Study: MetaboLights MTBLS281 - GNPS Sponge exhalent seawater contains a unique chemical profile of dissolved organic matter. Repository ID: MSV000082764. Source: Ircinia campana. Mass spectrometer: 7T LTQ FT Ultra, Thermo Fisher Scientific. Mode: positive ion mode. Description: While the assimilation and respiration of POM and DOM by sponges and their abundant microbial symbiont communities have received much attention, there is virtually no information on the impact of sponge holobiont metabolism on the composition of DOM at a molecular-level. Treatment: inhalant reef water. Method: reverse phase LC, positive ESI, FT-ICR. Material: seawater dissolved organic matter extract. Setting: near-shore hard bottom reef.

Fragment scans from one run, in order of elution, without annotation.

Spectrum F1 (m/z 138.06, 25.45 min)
95.9582 / 95
96.9632 / 100
108.9475 / 6
109.9666 / 45
119.9052 / 25
135.1140 / 5

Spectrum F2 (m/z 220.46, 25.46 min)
161.0563 / 23
162.1618 / 20
164.1956 / 22
177.1055 / 21
178.1576 / 40
179.0282 / 20
192.1102 / 24
202.1157 / 100
203.0265 / 95
204.2376 / 23

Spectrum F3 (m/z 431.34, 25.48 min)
274.2740 / 5
316.2711 / 6
371.3273 / 13
372.2513 / 5
386.1895 / 5
387.1206 / 10
387.9967 / 4
395.1053 / 5
413.2337 / 100
414.1664 / 24

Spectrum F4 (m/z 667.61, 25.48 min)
355.2395 / 25
371.2118 / 20
392.0990 / 33
427.0477 / 42
471.1100 / 24
550.3411 / 24
609.0703 / 20
623.2178 / 91
649.3027 / 100
650.3718 / 87

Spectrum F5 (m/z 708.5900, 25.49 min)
330.3304 / 25
591.2350 / 40
630.3315 / 19
640.1094 / 28
646.4231 / 35
663.8227 / 18
664.5141 / 19
676.3467 / 22
690.2122 / 100
691.0339 / 38

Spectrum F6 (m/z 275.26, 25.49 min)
106.9776 / 13
215.2063 / 26
217.0720 / 14
229.2916 / 25
231.0756 / 25
232.9962 / 19
246.1701 / 12
247.1187 / 14
257.0080 / 100
258.0819 / 40

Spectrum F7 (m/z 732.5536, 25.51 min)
356.8918 / 38
398.2819 / 60
408.3359 / 42
539.2736 / 100
554.9091 / 48
576.8954 / 44
622.4158 / 48
674.8286 / 43
696.2827 / 39
715.0453 / 57

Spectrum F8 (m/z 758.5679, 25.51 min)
291.0990 / 44
374.0515 / 44
435.7925 / 70
460.0548 / 44
489.9743 / 45
619.4661 / 70
701.3118 / 42
706.5347 / 100
714.1040 / 59
739.9698 / 79

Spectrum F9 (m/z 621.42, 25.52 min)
234.1569 / 44
392.0034 / 44
459.1452 / 42
460.3332 / 63
497.3104 / 50
548.2058 / 46
552.0674 / 46
580.0652 / 71
603.2679 / 100
604.1830 / 46

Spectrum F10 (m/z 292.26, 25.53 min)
219.1770 / 100
220.0890 / 6
236.2326 / 5
246.1562 / 6
247.1387 / 5
249.1737 / 6
264.1018 / 8
273.7647 / 7
274.3004 / 30
275.2447 / 15

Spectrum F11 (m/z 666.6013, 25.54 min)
301.2852 / 27
538.6570 / 27
557.6299 / 31
568.0113 / 35
578.2635 / 22
605.4582 / 80
620.4401 / 31
621.3340 / 24
622.5214 / 27
648.7202 / 100

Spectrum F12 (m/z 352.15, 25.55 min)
292.9555 / 17
294.1686 / 22
308.2332 / 27
310.0166 / 18
316.1816 / 17
322.2242 / 14
324.2816 / 15
325.1464 / 25
333.2415 / 45
334.1867 / 100
